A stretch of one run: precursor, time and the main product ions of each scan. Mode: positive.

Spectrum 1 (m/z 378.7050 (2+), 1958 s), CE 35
MZ	Intensity
494.3953	100
370.0342	100
321.3854	65
263.1129	61
495.3523	25
513.2955	23
370.9066	18
305.2876	18
355.9036	15
312.9328	14
361.0854	14
226.0454	12
476.3858	11
514.4317	8

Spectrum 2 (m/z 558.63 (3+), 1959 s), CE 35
MZ	Intensity
546.6046	100
756.2141	54
747.1442	51
498.5024	37
738.1760	30
504.4767	25
486.5630	21
729.1550	18
540.5085	18
492.3749	18
476.5852	9
525.1264	8
480.6499	7
530.4183	7

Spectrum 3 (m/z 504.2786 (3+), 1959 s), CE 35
MZ	Intensity
675.1141	100
665.9102	87
492.4359	70
648.1083	53
444.4267	49
432.4225	47
656.8799	44
422.5315	34
635.7637	34
438.4763	30
450.2780	28
666.5629	26
633.1227	23
486.4775	20

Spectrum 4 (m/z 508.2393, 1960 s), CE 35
MZ	Intensity
403.2852	100
490.2896	57
385.2440	42
322.2491	28
375.3195	24
235.0588	20
437.3234	15
207.0873	11
256.1357	9
357.1888	8
472.3674	7
332.2242	5
340.1206	5
169.0041	4

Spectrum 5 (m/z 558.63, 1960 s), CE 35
MZ	Intensity
546.5843	100
498.5320	44
492.4881	25
486.4805	21
540.5906	20
525.2489	13
476.4063	12
534.5867	10
530.6773	5
470.5151	5
539.8716	5
279.2051	3
549.6330	2
549.0247	2

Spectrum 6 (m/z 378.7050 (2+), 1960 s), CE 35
MZ	Intensity
494.3505	100
370.0691	84
321.3810	68
263.1436	60
495.4455	28
513.3434	24
355.8592	15
305.3851	14
371.0978	12
226.0895	10
312.8558	9
476.3858	9
514.3585	8
264.1600	7

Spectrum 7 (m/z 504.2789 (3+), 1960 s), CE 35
MZ	Intensity
675.1655	100
666.1502	97
492.4582	69
657.1147	58
444.4474	48
422.4391	46
432.4247	32
450.4395	31
626.5627	26
647.9601	25
635.5736	25
486.4695	23
438.5146	19
633.0746	16

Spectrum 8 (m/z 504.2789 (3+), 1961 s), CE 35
MZ	Intensity
675.2177	100
666.2006	90
492.5249	84
444.4552	49
648.1627	44
432.6100	37
422.4727	35
635.5593	31
450.3619	30
626.7803	24
656.9180	21
633.2077	21
657.5276	20
438.4143	17

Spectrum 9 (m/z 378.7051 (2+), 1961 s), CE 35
MZ	Intensity
494.3495	100
370.1148	84
321.4260	57
263.1935	55
495.4230	22
513.3149	22
305.2115	12
355.9540	12
226.1445	11
361.0107	9
264.1621	9
312.6908	9
476.4698	9
609.4544	6

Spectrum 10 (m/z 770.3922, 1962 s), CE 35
MZ	Intensity
342.2118	100
429.3337	29
752.3549	23
526.3516	10
245.1328	7
558.3040	7
757.5024	6
508.2803	5
623.1486	5
661.8611	4
647.0240	4
695.0421	3
688.8532	2

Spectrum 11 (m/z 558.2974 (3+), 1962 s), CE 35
MZ	Intensity
546.6093	100
756.0402	52
747.1298	49
738.2536	31
498.4407	29
756.7175	28
729.1417	21
486.4720	21
540.4497	20
504.4915	17
492.4341	17
476.5642	14
747.8203	14
480.5913	12

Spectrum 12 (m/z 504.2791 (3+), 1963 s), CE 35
MZ	Intensity
675.1830	100
492.4987	73
444.4905	65
665.9218	53
657.1400	52
432.5124	40
666.5875	38
422.5589	36
635.6172	28
450.4593	27
647.9219	24
633.1083	18
438.5146	15
626.5178	15

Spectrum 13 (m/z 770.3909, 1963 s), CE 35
MZ	Intensity
342.2747	100
429.3281	28
752.4412	20
526.4000	8
245.1058	8
508.2332	5
558.1409	5
662.1030	3
734.3637	3
744.1127	2
756.8943	2
623.3578	2
455.3259	2
540.2367	2

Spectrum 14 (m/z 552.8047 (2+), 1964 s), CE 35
MZ	Intensity
861.4802	100
244.1221	37
843.4343	30
462.8074	21
471.8439	18
699.4753	8
440.3865	7
665.3796	7
535.0601	6
681.5179	5
429.7675	5
543.8788	4
645.4686	4
444.7144	4

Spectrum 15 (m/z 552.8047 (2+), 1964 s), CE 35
MZ	Intensity
861.4965	100
244.1776	41
862.5464	34
471.9658	25
843.4529	24
463.0643	22
844.5740	11
699.4457	11
543.7786	9
665.4575	8
440.2639	6
534.7725	5
681.4001	4
245.2246	4

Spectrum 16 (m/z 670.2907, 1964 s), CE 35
MZ	Intensity
652.3002	100
616.3246	75
634.2689	48
586.3267	14
313.2275	5
547.2728	3
598.3486	3
562.1860	3
595.2991	2

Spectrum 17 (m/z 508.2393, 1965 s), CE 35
MZ	Intensity
403.2426	100
404.2372	61
490.2928	52
491.3666	45
385.1739	36
322.2148	32
386.1931	27
375.1964	26
235.0291	22
376.2893	20
323.2013	16
437.2545	12
207.1143	12
256.1369	11

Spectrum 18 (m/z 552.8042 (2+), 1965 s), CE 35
MZ	Intensity
861.4702	100
244.1113	35
843.4907	25
462.8118	20
471.8516	19
699.4282	10
665.3929	8
440.2623	7
444.7219	6
534.7127	5
681.4664	5
862.5694	5
543.7282	3
615.4596	3

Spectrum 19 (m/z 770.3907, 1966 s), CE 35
MZ	Intensity
342.1852	100
429.3586	32
752.3740	25
526.3453	10
245.1446	7
508.4492	4
455.3740	3
540.2872	3
678.8530	3
756.5781	3
661.8861	3
558.4524	2

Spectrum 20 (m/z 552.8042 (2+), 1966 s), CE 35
MZ	Intensity
861.5239	100
244.1263	45
862.5178	41
843.4214	28
463.0132	28
471.9705	27
543.9780	13
699.4085	12
665.3911	12
844.4956	11
440.2239	6
681.4088	4
700.5013	4
645.4355	3

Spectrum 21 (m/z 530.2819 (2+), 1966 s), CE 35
MZ	Intensity
816.5245	100
244.1218	36
817.4797	34
521.6666	14
448.3972	10
798.4205	8
799.5388	8
502.2071	7
695.4858	7
457.2871	5
616.4285	5
703.4717	4
443.3713	4
400.8524	3

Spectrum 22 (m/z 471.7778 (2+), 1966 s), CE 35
MZ	Intensity
699.4360	100
244.1353	38
681.4682	17
462.7646	8
503.4255	7
440.3155	5
633.0441	4
624.0793	4
453.9153	3
568.3547	3
606.7562	2
615.4288	2
700.4760	2
606.0231	2

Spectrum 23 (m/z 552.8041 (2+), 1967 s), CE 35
MZ	Intensity
861.4960	100
244.1811	42
862.4763	35
463.0012	28
843.4702	25
471.9702	24
665.4470	11
699.4586	10
844.4390	10
543.8472	9
440.3220	5
444.9703	5
681.4368	3
479.8796	3

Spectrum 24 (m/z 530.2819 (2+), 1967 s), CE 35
MZ	Intensity
816.4974	100
817.5811	38
244.1164	33
521.5124	17
798.5536	10
799.5726	9
517.6561	8
457.3571	7
502.2727	7
695.4216	6
448.1938	6
616.5058	5
703.4659	4
443.6136	4

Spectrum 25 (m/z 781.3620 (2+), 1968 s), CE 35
MZ	Intensity
763.1331	100
905.3511	88
1108.5569	73
760.1142	70
722.8761	54
761.1768	51
731.2751	48
737.9601	47
657.8176	41
766.7762	41
721.7125	39
727.9199	35
725.3699	35
755.6540	33

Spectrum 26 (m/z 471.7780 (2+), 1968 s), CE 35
MZ	Intensity
699.4309	100
244.1261	39
681.4760	19
462.7763	7
503.3477	6
453.6790	5
440.3198	4
645.4612	3
568.5739	2
463.4040	2

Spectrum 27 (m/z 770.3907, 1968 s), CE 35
MZ	Intensity
342.2129	100
343.2805	34
429.3491	26
753.4033	18
752.4442	11
430.3270	10
245.2220	10
526.2529	9
527.3368	7
509.3674	5
540.3916	4
558.4050	4
508.4218	4
246.2894	3

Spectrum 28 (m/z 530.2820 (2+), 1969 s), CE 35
MZ	Intensity
816.5027	100
817.5919	34
244.1803	33
521.9891	11
798.5848	11
457.4613	7
799.5330	7
616.4793	7
517.4681	7
521.3275	7
448.3663	6
502.4933	5
695.4294	5
703.4464	4

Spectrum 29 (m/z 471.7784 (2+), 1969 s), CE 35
MZ	Intensity
699.4642	100
244.1864	36
681.4823	20
462.8667	8
503.3549	7
440.3134	4
453.7072	4
645.4792	2
615.4035	2
623.8566	2

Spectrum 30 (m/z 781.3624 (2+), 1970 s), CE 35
MZ	Intensity
1108.3889	100
742.2441	96
722.7331	74
762.9359	73
657.8679	73
708.8402	70
766.5263	70
700.1596	68
731.4662	63
922.0435	59
672.8784	56
910.3886	54
732.3582	52
733.6751	52

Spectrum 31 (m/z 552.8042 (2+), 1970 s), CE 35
MZ	Intensity
861.5117	100
244.1299	41
862.5320	40
472.0339	26
543.9252	25
463.0168	24
843.4727	21
844.4893	11
665.3995	9
699.4627	8
440.3303	8
863.5581	6
445.0488	5
245.1440	5

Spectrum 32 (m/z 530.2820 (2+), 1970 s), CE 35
MZ	Intensity
816.4794	100
817.5370	40
244.1949	33
521.6663	16
818.5837	9
798.4316	8
799.4670	8
457.5035	7
695.3757	6
448.4721	6
502.4141	5
616.3533	5
513.2596	4
522.5883	4

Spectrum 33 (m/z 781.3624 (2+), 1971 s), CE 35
MZ	Intensity
672.7058	100
762.5105	89
657.6036	89
761.0136	78
734.1403	45
766.5634	42
1108.3208	41
741.5259	39
727.2803	37
1270.3036	35
747.3021	34
738.0801	34
767.2270	33
744.9573	32

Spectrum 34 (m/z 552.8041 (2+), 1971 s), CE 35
MZ	Intensity
861.5228	100
862.4976	47
244.1114	43
463.0474	25
472.0242	24
543.8438	22
843.4179	19
844.4617	12
665.3370	8
699.4261	8
863.4895	8
440.3224	7
445.0648	6
534.9509	4

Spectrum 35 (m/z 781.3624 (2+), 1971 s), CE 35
MZ	Intensity
1108.4045	100
1270.3990	63
905.4997	49
722.8054	18
700.3074	15
635.8405	13
763.7357	12
657.3154	11
554.7019	9
745.5558	9
734.8328	8
738.1778	8
292.1321	6
713.6715	6

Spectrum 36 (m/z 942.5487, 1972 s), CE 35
MZ	Intensity
924.5064	100
888.5314	54
858.6033	31
906.4372	18
780.6694	5
870.5854	4
645.4021	2

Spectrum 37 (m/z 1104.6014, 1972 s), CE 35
MZ	Intensity
1086.4973	100
888.5504	55
858.5708	31
1068.5944	21
780.6267	7
906.4995	5
615.5009	4
870.5298	3
1083.5886	3
792.7457	2
645.4344	2

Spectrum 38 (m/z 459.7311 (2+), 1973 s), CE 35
MZ	Intensity
450.8593	100
432.9565	40
441.9566	32
417.8843	26
451.5182	14
378.9254	4

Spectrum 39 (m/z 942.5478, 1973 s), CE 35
MZ	Intensity
924.5051	100
888.5484	58
858.5639	38
906.4774	20
780.6553	8
870.4487	5
615.4114	3
645.4384	3

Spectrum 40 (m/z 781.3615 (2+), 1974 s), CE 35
MZ	Intensity
1108.3615	100
1270.3888	47
905.4839	34
734.6588	17
722.8130	16
728.7112	16
770.4061	13
700.2741	12
635.7512	11
763.1111	8
291.9290	8
274.0602	7
554.7718	6
764.9020	6

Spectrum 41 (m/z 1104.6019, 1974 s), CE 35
MZ	Intensity
1086.6427	100
888.5820	48
858.5565	32
1068.6310	26
780.5894	4
1063.3542	3
906.4028	3
870.6296	3
924.4451	3
615.4705	2
1050.6932	2

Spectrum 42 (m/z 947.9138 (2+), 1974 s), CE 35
MZ	Intensity
763.3453	100
923.9193	81
1092.5667	74
1008.4406	72
1090.2849	70
929.5455	64
1259.7421	62
1025.8521	58
1073.4653	56
1846.6698	54
900.4911	51
1855.0349	48
911.6542	46
1821.4520	38

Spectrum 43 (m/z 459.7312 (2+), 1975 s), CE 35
MZ	Intensity
450.8502	100
432.9447	40
441.8601	31
417.8647	28
378.7509	3

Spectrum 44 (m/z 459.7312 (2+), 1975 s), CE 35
MZ	Intensity
450.9782	100
433.0172	34
441.9866	28
418.0277	25
378.9472	4
451.8728	2

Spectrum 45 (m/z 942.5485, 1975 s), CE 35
MZ	Intensity
924.5349	100
888.5850	55
858.5765	32
906.5023	18
780.5070	6
870.6367	5
645.5302	3
440.3214	2

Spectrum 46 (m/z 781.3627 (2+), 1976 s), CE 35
MZ	Intensity
1108.5011	100
905.5471	57
1270.4159	27
554.7923	15
733.0838	13
760.3558	12
763.3577	12
926.7278	11
816.5464	11
742.3958	10
862.1432	9
745.5057	9
635.7468	8
722.7969	8

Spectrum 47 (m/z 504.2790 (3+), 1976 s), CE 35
MZ	Intensity
675.1812	100
492.4655	89
444.6471	58
657.1866	56
666.0067	51
432.5996	50
422.5300	48
450.5215	45
666.6082	44
648.1696	34
635.6883	26
633.0646	23
486.6620	22
626.5468	18

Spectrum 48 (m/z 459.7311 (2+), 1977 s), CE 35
MZ	Intensity
450.8650	100
432.9156	41
441.8484	37
417.8538	32
378.8212	5

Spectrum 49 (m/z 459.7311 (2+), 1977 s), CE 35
MZ	Intensity
450.9901	100
433.0385	44
441.9562	39
417.9839	23
451.8929	7
378.9121	6
442.8212	4
418.7945	3

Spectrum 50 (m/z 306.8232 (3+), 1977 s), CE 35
MZ	Intensity
294.8312	100
285.5134	98
194.6344	68
257.1139	53
513.3837	49
384.8505	45
289.0433	45
400.2459	36
300.9131	36
310.6281	32
388.3700	23
287.8461	20
263.2727	17
398.4345	17

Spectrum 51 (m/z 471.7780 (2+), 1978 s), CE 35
MZ	Intensity
699.4468	100
244.1500	49
700.4438	35
681.4169	21
463.0119	11
503.4046	6
440.3914	6
682.4940	5
453.8271	4
245.1209	4
645.5481	3
454.4691	3
391.3545	2

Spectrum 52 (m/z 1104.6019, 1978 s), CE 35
MZ	Intensity
1086.6326	100
888.5610	45
858.5745	25
1068.6562	17
780.6748	5
1071.3939	4
792.6217	4
924.4598	3
440.2633	3
906.5972	3
645.5603	2
1019.1456	2
1006.0862	2
870.4680	2

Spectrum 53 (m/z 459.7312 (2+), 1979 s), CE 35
MZ	Intensity
450.9524	100
433.0007	35
442.0072	33
418.0060	29
378.9105	3
451.9333	2

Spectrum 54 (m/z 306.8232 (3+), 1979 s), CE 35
MZ	Intensity
294.9136	100
285.5167	48
513.3458	38
279.5510	30
194.6858	28
263.1204	23
257.0227	23
400.2472	20
310.7455	15
388.3054	15
289.0755	14
300.8259	12
384.5881	11
287.7915	10

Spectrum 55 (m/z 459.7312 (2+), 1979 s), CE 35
MZ	Intensity
451.0898	100
418.1384	24
433.4911	23
442.4423	20
441.7917	13
451.9026	11
432.8482	11
418.9631	3
378.8211	2

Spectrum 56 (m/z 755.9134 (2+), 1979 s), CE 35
MZ	Intensity
648.0736	100
737.9898	80
632.9119	47
894.8207	16
863.0345	15
728.8575	12
821.8494	11
683.0878	11
744.9947	10
594.1055	10
841.4244	10
741.6599	9
702.0961	9
713.6358	8

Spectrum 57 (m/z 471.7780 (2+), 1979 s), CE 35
MZ	Intensity
699.4545	100
244.1043	44
700.5176	32
681.4524	15
462.8160	12
682.4606	7
503.3537	6
440.3248	6
463.5487	5
453.9799	4
245.2105	3
398.6971	2

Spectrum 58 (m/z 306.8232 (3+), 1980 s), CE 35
MZ	Intensity
294.8378	100
285.5357	83
194.6500	42
513.3942	40
257.0236	28
180.6857	27
400.3328	24
279.6219	24
300.9718	24
310.6678	23
388.2823	21
288.9872	12
398.5611	12
263.0986	11

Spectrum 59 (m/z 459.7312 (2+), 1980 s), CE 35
MZ	Intensity
450.9803	100
433.0673	31
442.0076	26
418.0593	23
451.8653	7
433.9372	4
378.9948	4
442.8857	2

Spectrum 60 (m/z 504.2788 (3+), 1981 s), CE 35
MZ	Intensity
666.1391	100
492.4223	97
674.9548	77
657.0408	63
432.4751	51
422.5621	50
675.6204	46
648.1048	45
444.5223	40
450.4511	34
626.6027	28
486.3659	26
633.2131	24
635.4770	22

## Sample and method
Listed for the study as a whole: food metagenome, blank sample
MS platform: LTQ-FT (Thermo Fisher Scientific)
Run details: food: Lactic acid bacteria beverages; organism: food metagenome
Study: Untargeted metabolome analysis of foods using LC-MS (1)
